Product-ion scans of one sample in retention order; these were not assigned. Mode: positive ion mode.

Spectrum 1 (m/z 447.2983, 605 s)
mz = [110.066,149.036,150.140,158.988,159.113,163.110,174.934,193.082,195.139,205.122,207.074,236.108,237.125,242.937,253.276,277.173,281.142,293.182,307.161,345.282,350.036,354.287,359.209,359.226,359.264,373.232,385.305,387.217,430.337,444.458,445.205,445.264,445.271,445.316,445.372,447.294];
h = [95,108,81,83,91,85,127,87,106,123,93,98,114,91,87,91,97,95,83,87,85,89,87,98,98,89,85,108,104,83,129,191,248,310,95,999];

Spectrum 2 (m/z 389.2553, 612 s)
mz = [107.086,115.073,123.039,141.098,145.103,157.088,164.033,178.999,200.122,203.097,204.103,209.193,213.100,217.105,231.143,235.124,237.109,249.149,255.183,285.010,288.146,293.138,303.107,318.048,319.224,329.176,331.193,331.259,335.168,343.199,347.178,354.762,371.226,387.239,387.291,389.250];
h = [50,47,46,62,46,45,65,47,53,65,56,53,54,50,60,48,56,49,47,52,58,66,49,67,47,47,48,72,46,46,49,88,50,126,46,999];

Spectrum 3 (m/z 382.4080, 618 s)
mz = [55.991,71.023,130.119,135.113,153.093,155.104,158.152,159.154,165.080,172.173,189.160,191.169,193.081,199.151,203.140,205.087,221.111,224.119,229.096,231.125,235.203,237.149,237.201,249.074,258.279,259.137,270.135,284.334,293.216,315.206,330.202,338.082,364.414,380.301,380.405,382.404];
h = [189,171,171,162,220,198,868,225,225,225,166,171,162,292,203,234,203,180,180,166,234,194,189,171,180,180,171,189,166,283,198,189,220,189,185,999];

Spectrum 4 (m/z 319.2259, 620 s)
mz = [97.053,127.067,128.075,148.071,148.930,165.093,177.098,193.075,194.094,233.111,249.193,261.102,261.140,262.148,303.148,317.150,317.228];
h = [417,152,519,544,76,177,670,506,632,582,417,329,999,379,519,569,341];

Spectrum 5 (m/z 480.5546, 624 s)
mz = [109.095,111.052,116.057,123.078,137.131,139.086,165.121,169.091,179.071,183.132,193.114,209.046,231.095,232.935,247.163,254.283,256.265,256.297,264.095,270.318,275.213,280.288,334.283,343.232,390.333,419.313,421.259,432.312,436.484,437.496,448.264,477.302,478.284,478.321,478.361,480.551];
h = [58,61,61,111,55,59,55,59,92,57,59,58,59,55,55,63,68,55,57,65,59,65,59,63,88,57,65,71,176,90,61,63,81,59,72,999];

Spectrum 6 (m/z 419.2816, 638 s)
mz = [110.027,122.073,122.095,125.097,125.140,132.992,155.063,158.963,163.960,165.084,171.065,217.126,237.141,263.127,263.162,264.171,271.165,279.088,280.300,291.234,293.137,293.180,305.779,319.176,345.250,349.174,351.241,353.158,357.179,359.220,361.197,363.262,371.242,417.258,417.294,417.332];
h = [226,211,211,230,211,298,206,230,250,221,211,245,197,235,211,211,250,230,206,259,259,250,312,202,202,211,211,216,202,206,283,206,211,999,749,374];

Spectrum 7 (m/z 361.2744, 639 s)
mz = [105.067,119.089,123.082,139.837,140.119,158.965,167.069,167.105,179.035,187.113,188.909,191.071,195.103,235.125,259.154,263.120,269.310,275.138,280.156,287.155,289.206,291.125,291.159,295.107,302.197,303.145,304.204,305.212,316.153,328.203,343.219,345.202,358.341,359.197,359.227,361.270];
h = [474,433,484,340,340,886,463,371,340,443,381,392,536,412,319,381,412,525,577,371,505,412,422,505,412,361,330,484,474,381,433,330,319,340,608,999];

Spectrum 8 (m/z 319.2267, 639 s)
mz = [147.115,153.088,157.096,165.089,184.888,185.132,189.147,193.093,205.086,207.066,245.146,245.186,259.119,261.132,261.174,263.156,304.169,306.175,317.169,317.198];
h = [744,921,999,921,744,764,901,744,744,666,353,215,666,784,940,960,921,607,960,686];

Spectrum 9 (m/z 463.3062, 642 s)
mz = [109.101,123.041,139.039,151.075,158.970,165.128,174.136,178.092,212.113,223.098,238.127,263.158,279.133,279.159,287.106,289.177,291.154,293.134,293.253,307.122,329.240,333.282,337.156,338.169,373.353,388.252,389.259,401.252,401.336,402.853,404.234,407.999,461.216,461.277,461.360,463.304];
h = [165,150,87,91,112,89,89,97,97,93,89,95,89,89,110,93,87,99,91,95,89,100,97,97,91,114,152,119,87,95,138,89,114,159,315,999];

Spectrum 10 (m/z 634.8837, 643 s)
mz = [109.102,121.100,123.077,155.110,158.965,159.976,223.097,226.953,227.949,243.077,260.987,274.126,313.170,319.138,323.167,349.256,362.721,362.929,377.253,401.291,420.286,487.333,505.317,531.324,561.380,571.469,572.517,590.156,609.061,631.318,631.511,631.558,632.519,632.577,633.267,633.337];
h = [57,116,65,60,247,63,77,999,109,63,69,70,63,61,59,72,57,192,63,59,59,68,60,59,60,57,74,60,73,80,110,106,115,83,64,59];

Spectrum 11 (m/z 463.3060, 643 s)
mz = [111.008,123.041,158.961,161.053,165.052,171.140,175.076,191.071,201.095,221.074,233.128,265.045,285.132,293.162,305.135,309.146,321.230,323.170,326.226,327.129,347.218,361.324,373.268,399.348,401.263,401.296,404.299,406.294,417.329,460.276,461.205,461.273,461.316,461.354,461.385,463.305];
h = [101,139,95,110,145,103,95,105,97,128,105,95,105,112,108,95,186,99,128,99,103,101,120,176,143,99,103,95,108,97,145,215,252,356,254,999];

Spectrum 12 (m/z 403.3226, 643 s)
mz = [120.082,123.082,153.133,163.102,179.072,183.060,203.098,221.083,224.997,233.124,237.116,261.183,263.085,263.139,267.894,269.104,273.169,282.155,291.200,291.232,315.183,317.204,327.352,329.123,330.178,334.197,341.201,345.212,347.209,357.238,365.186,389.281,390.342,401.220,401.273,401.308];
h = [662,724,624,612,612,549,574,587,524,724,512,612,500,624,587,537,687,562,549,562,562,612,537,574,512,624,599,999,512,574,512,524,712,949,849,861];

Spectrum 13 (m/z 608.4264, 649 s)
mz = [97.065,107.084,123.050,157.120,165.090,166.094,181.203,182.965,199.089,226.956,237.116,240.276,255.125,282.314,283.268,284.301,327.160,337.124,350.236,356.390,366.196,407.199,409.186,413.375,415.357,445.290,472.290,475.315,489.397,496.277,510.590,520.584,529.364,605.380,605.912,608.421];
h = [55,63,74,59,64,71,76,72,56,56,76,62,62,131,82,94,58,56,58,58,67,55,58,60,68,70,56,62,59,56,72,82,58,183,80,999];

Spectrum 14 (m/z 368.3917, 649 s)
mz = [94.065,97.114,102.093,109.105,125.134,127.135,132.981,137.059,144.143,150.132,154.151,155.114,179.106,183.062,184.070,184.884,199.028,238.284,239.139,240.267,254.114,254.236,256.261,266.282,267.163,283.171,284.288,292.215,299.114,303.138,309.232,344.361,348.365,350.378,366.280,368.386];
h = [197,247,207,222,161,182,247,262,237,192,187,272,212,267,187,187,197,172,227,161,262,156,207,161,177,166,227,257,182,197,202,166,192,161,197,999];

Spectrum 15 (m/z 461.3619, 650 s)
mz = [123.077,127.102,135.120,165.009,167.073,175.149,191.073,193.081,235.131,236.059,249.191,258.206,262.158,268.271,279.134,287.111,289.168,291.110,295.159,309.128,331.201,345.157,346.237,372.259,378.204,389.243,391.180,403.317,443.361,444.341,445.169,451.398,459.281,459.361,459.423,461.357];
h = [291,381,375,354,298,298,395,340,291,312,319,395,381,284,381,305,291,624,305,319,298,298,291,298,368,569,319,909,291,333,326,319,361,472,493,999];

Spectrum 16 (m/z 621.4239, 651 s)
mz = [109.097,139.117,181.118,182.024,197.121,209.075,256.256,262.184,284.325,305.966,315.060,316.066,317.055,318.050,333.068,334.070,335.066,336.067,347.427,363.286,385.274,493.219,520.374,520.582,521.227,521.274,522.227,522.305,523.224,524.226,525.227,605.636,617.558,619.394,619.486,621.420];
h = [78,83,72,90,83,71,71,77,75,78,321,99,160,77,532,214,386,89,75,98,75,71,75,123,735,124,706,90,999,392,210,71,75,158,78,603];

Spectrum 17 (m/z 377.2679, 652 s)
mz = [107.086,133.099,153.047,164.042,194.084,207.143,209.073,231.147,233.051,239.935,249.110,249.201,253.860,262.152,263.127,263.165,265.152,277.179,289.108,292.199,303.267,305.152,307.186,315.195,317.170,319.151,319.218,320.261,321.170,321.209,325.131,345.139,359.267,375.238,375.362,377.268];
h = [380,289,246,274,232,289,281,281,260,218,655,239,232,281,239,253,352,296,331,281,310,246,281,267,296,225,246,211,239,253,274,267,232,999,246,662];

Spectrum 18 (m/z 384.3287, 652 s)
mz = [119.094,123.038,123.082,123.117,130.159,135.081,138.028,138.138,146.100,164.085,173.135,177.117,179.136,186.118,191.148,193.082,197.113,209.078,214.247,223.079,227.942,238.116,253.074,274.155,277.219,281.100,295.177,296.334,299.357,329.173,329.238,332.319,348.286,364.296,365.186,384.330];
h = [136,100,154,124,142,157,97,112,112,118,142,130,139,100,160,106,139,112,103,130,118,100,100,100,124,100,130,124,124,121,118,103,121,97,136,999];

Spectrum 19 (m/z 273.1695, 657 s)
mz = [101.054,123.114,124.119,157.013,173.118,185.120,190.119];
h = [999,815,999,754,979,591,795];

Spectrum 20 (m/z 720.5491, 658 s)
mz = [103.045,106.954,116.072,166.051,186.115,193.075,199.092,226.953,227.956,241.005,250.112,360.166,361.232,412.486,415.284,423.255,447.266,447.885,469.293,485.439,491.814,496.284,496.544,508.590,519.960,563.605,566.894,604.538,608.417,609.415,652.450,665.078,717.623,718.621,718.822,720.542];
h = [194,218,161,168,148,151,148,268,312,148,148,211,191,174,148,171,161,158,161,161,218,154,158,161,154,154,168,154,194,211,171,151,241,205,255,999];

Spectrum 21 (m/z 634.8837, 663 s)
mz = [137.058,137.135,140.861,141.058,145.105,153.031,158.963,159.967,177.113,186.124,226.950,227.951,233.110,249.180,264.268,291.228,296.328,322.203,333.071,335.171,335.225,352.175,362.927,387.365,433.155,493.553,499.336,519.423,531.367,545.461,569.378,571.510,576.548,631.543,632.473,632.549];
h = [67,59,67,62,63,62,366,62,57,67,999,162,55,55,59,58,57,75,58,59,58,62,121,58,57,59,63,71,93,58,59,57,57,93,58,79];

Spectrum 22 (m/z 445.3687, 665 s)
mz = [113.057,123.038,158.959,163.804,165.088,174.937,175.955,181.994,186.131,187.161,192.851,223.092,235.116,237.112,261.147,282.314,291.147,303.234,304.008,305.206,311.114,316.158,317.210,345.159,359.296,369.808,373.261,375.220,379.268,389.193,390.258,399.240,416.144,429.293,443.351,445.363];
h = [249,204,408,234,194,249,239,229,214,249,293,249,239,293,288,219,244,224,244,219,204,199,253,268,631,303,259,209,199,278,199,323,214,209,328,999];

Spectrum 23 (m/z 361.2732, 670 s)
mz = [90.978,107.082,109.102,122.965,123.037,141.054,158.962,159.965,163.077,165.168,167.071,180.989,193.088,195.097,207.140,226.954,227.953,242.296,249.109,249.131,249.156,252.128,256.199,275.161,287.148,292.161,295.125,299.198,303.180,303.230,305.215,315.126,333.139,345.201,359.225,361.279];
h = [428,428,378,336,319,378,999,336,319,336,369,596,386,311,378,630,336,462,479,319,403,319,386,688,361,319,344,378,403,386,403,344,319,319,630,688];

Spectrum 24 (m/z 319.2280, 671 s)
mz = [96.093,111.115,123.042,139.115,184.101,187.138,192.073,200.207,207.106,213.167,229.217,230.155,233.115,259.096,261.146,262.155,274.211,275.161,275.204,301.167,303.154,317.192];
h = [423,369,456,445,65,413,445,369,456,456,228,500,369,456,999,358,369,456,326,500,413,760];

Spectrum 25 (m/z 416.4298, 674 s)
mz = [108.093,123.123,149.098,159.035,162.066,162.997,180.111,193.197,199.120,201.122,202.092,218.135,243.082,243.135,257.113,263.164,272.062,279.125,288.261,307.153,313.210,319.183,329.201,335.284,347.916,351.321,357.154,357.203,359.259,361.232,367.409,371.245,373.234,387.710,401.316,416.425];
h = [46,65,53,52,50,50,48,65,51,50,50,46,48,52,50,56,51,86,62,46,47,46,52,54,63,52,50,46,82,48,54,52,119,46,51,999];

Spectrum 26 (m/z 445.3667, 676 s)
mz = [106.950,121.065,153.056,158.964,162.064,167.101,172.977,175.038,177.092,178.983,183.056,188.990,194.994,207.105,219.100,229.102,251.126,271.163,289.248,301.110,305.137,307.146,335.152,342.252,343.258,356.180,358.196,359.291,372.166,377.197,377.263,387.255,390.309,443.306,443.355,445.366];
h = [185,177,222,280,214,201,189,226,214,197,201,210,193,185,230,197,197,251,197,177,197,177,201,201,189,210,214,177,177,177,214,210,185,399,493,999];

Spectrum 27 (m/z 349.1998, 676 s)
mz = [71.025,107.088,109.102,121.102,123.086,153.093,193.097,202.241,203.103,205.085,205.227,214.153,215.267,222.121,223.101,236.257,237.152,251.088,253.957,257.081,274.151,287.170,291.168,291.225,293.130,308.365,312.330,322.075,330.324,331.160,332.121,332.241,334.235,347.173,347.206,347.260];
h = [760,619,760,647,605,633,675,745,605,717,661,619,464,563,535,577,380,295,633,703,450,661,563,352,605,506,521,380,478,338,492,577,450,464,999,464];

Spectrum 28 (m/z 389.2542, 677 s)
mz = [88.096,107.090,123.079,126.098,161.055,161.080,166.087,179.114,189.017,191.075,197.108,205.082,217.125,249.175,261.147,261.182,263.161,273.160,276.109,277.142,277.178,287.170,298.337,299.187,303.156,321.258,329.176,331.181,331.208,333.262,347.221,359.192,387.173,387.237,387.300,389.252];
h = [46,43,40,40,48,53,42,56,44,58,43,42,44,42,50,41,47,46,47,49,44,57,40,43,42,47,54,44,90,46,51,51,63,167,52,999];

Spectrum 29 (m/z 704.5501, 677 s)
mz = [226.952,227.955,286.145,286.194,287.149,294.937,300.055,304.152,305.161,313.197,321.244,322.163,323.171,332.143,350.162,362.928,405.231,430.915,434.293,435.291,459.254,462.289,480.301,546.423,574.410,574.550,591.406,607.393,637.424,700.824,701.430,701.446,701.544,701.631,702.429,702.575];
h = [999,81,128,95,98,217,85,272,82,84,90,479,104,117,228,422,133,212,315,112,84,226,155,112,153,84,82,114,111,87,103,101,158,267,212,95];

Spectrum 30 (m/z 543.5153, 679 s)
mz = [90.983,175.036,195.100,206.081,213.115,235.132,252.131,255.285,286.976,315.198,331.193,345.250,363.187,397.210,401.115,409.155,431.370,441.378,443.345,457.406,457.444,471.379,477.366,485.348,499.432,540.483,541.286,541.318,541.349,541.494,541.835,543.508];
h = [182,169,150,153,144,153,163,166,147,179,166,150,163,166,153,163,153,169,163,147,322,175,147,150,185,214,150,233,364,709,144,999];

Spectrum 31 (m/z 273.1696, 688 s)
mz = [91.062,124.086,127.083,135.004,147.092,157.106,167.076,185.126,186.088,202.126,253.139];
h = [845,826,250,538,903,653,999,884,730,538,807];

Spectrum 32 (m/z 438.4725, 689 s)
mz = [66.087,98.996,107.967,121.097,137.056,163.076,177.087,185.079,211.134,219.145,219.183,223.090,250.083,254.293,256.268,261.185,284.263,284.291,285.300,295.158,307.155,323.230,369.203,373.194,375.244,377.267,379.181,395.094,402.750,405.363,418.189,435.342,436.271,436.316,436.446,438.466];
h = [238,242,208,203,242,221,294,208,212,260,221,385,216,242,208,329,234,644,407,238,225,238,229,242,225,208,264,225,225,212,212,225,726,290,242,999];

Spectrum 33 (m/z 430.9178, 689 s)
mz = [119.086,125.021,139.117,151.952,158.963,165.092,226.951,227.954,232.061,236.132,244.082,263.125,277.181,300.240,303.228,319.106,319.152,319.241,333.225,334.206,341.238,343.258,352.045,363.179,365.200,369.280,372.219,373.231,384.694,389.236,413.112,415.275,428.735,429.212,429.265,429.313];
h = [88,81,101,83,535,94,999,110,75,84,95,84,75,84,84,108,73,79,83,73,75,92,84,95,84,81,79,141,77,73,81,83,99,152,222,116];

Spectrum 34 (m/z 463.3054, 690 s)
mz = [123.090,125.132,195.101,197.112,199.093,200.149,202.989,203.106,207.093,210.117,219.138,226.945,228.106,263.170,295.144,321.239,329.238,335.211,338.195,348.265,349.172,367.137,373.376,375.251,391.202,401.269,401.306,403.331,404.333,419.280,427.318,431.261,460.340,461.269,461.329,461.362];
h = [404,303,434,268,244,285,297,291,339,273,285,273,321,321,273,262,291,250,273,303,250,309,268,464,309,262,470,291,268,321,297,268,268,999,458,625];

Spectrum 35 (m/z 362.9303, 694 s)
mz = [90.977,138.061,158.964,166.798,169.091,172.839,193.087,194.109,195.056,203.186,207.106,207.137,219.078,222.122,226.951,233.072,243.105,251.124,265.093,277.103,277.142,277.193,294.175,297.139,301.144,302.225,305.176,305.215,315.170,317.191,318.131,318.173,341.175,343.219,361.219,361.273];
h = [205,210,999,173,187,187,205,187,224,168,257,201,168,173,177,187,224,196,191,182,210,205,201,215,299,215,196,233,229,173,224,173,187,252,635,448];

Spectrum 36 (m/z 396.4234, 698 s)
mz = [96.081,98.099,114.097,116.108,120.988,127.115,143.106,149.132,155.159,157.103,173.129,180.989,193.078,196.208,223.093,237.048,259.135,260.145,266.273,284.291,294.308,296.288,298.311,306.213,308.331,322.347,326.344,329.234,334.353,336.361,337.198,341.175,358.163,376.379,394.216,396.419];
h = [164,193,189,222,145,142,149,174,167,211,167,142,153,131,138,134,178,153,149,316,131,160,134,174,138,160,153,149,142,153,149,149,131,160,280,999];

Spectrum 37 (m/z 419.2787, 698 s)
mz = [108.089,111.006,158.935,158.961,163.084,165.087,174.055,191.068,196.032,221.130,225.074,230.258,233.194,243.117,253.076,277.139,277.861,291.236,321.163,331.147,357.268,362.266,363.254,372.251,375.247,401.222,402.266,416.405,417.010,417.199,417.246,417.257,417.297,417.325,417.373,419.276];
h = [102,98,98,107,102,94,105,102,90,135,98,102,96,92,109,92,100,107,107,98,94,120,126,105,102,98,92,94,94,92,158,190,361,209,94,999];

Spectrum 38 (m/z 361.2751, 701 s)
mz = [111.008,119.084,123.090,136.061,139.070,158.964,164.917,184.111,190.985,191.073,195.100,201.120,209.075,219.099,225.071,226.954,235.121,240.100,240.144,241.849,271.156,273.176,274.256,295.138,301.138,301.176,302.141,303.190,304.189,305.166,305.214,323.187,342.263,345.204,359.218,359.373];
h = [339,355,462,330,330,999,289,314,363,347,438,330,297,355,372,826,305,339,363,405,405,305,330,372,297,289,330,347,297,314,305,355,347,355,305,355];

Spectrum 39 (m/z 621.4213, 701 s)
mz = [139.016,158.962,169.194,185.090,206.124,221.191,222.169,226.951,237.121,237.146,245.968,282.317,283.313,323.176,350.222,351.206,356.989,379.276,389.299,415.183,433.285,459.342,487.353,494.563,509.304,520.571,521.583,522.603,534.596,551.309,561.363,585.868,619.318,619.381,619.461,621.420];
h = [146,143,155,164,143,152,146,239,171,146,158,248,195,233,146,168,143,149,152,152,152,171,146,161,161,233,208,226,205,177,233,161,161,301,177,999];

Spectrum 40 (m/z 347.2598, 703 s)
mz = [97.067,108.052,123.084,126.139,135.107,137.104,148.113,160.119,201.143,205.086,207.100,208.104,209.879,210.029,223.100,233.106,235.131,261.145,263.747,273.184,275.168,279.127,280.133,289.148,289.177,290.181,291.111,291.250,292.158,294.216,303.163,305.249,317.215,319.125,345.154,345.195];
h = [376,451,666,569,365,569,419,623,365,816,301,333,344,473,526,290,430,430,279,344,354,494,473,440,612,344,354,333,462,290,279,494,333,344,419,999];

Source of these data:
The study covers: Acropora, Porites
MS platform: maXis
Transect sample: D
Material: coral or algae tissue disc
Setting: Malden island
Method: maXis qTOF positive mode
Extract: 70% methanol
Study: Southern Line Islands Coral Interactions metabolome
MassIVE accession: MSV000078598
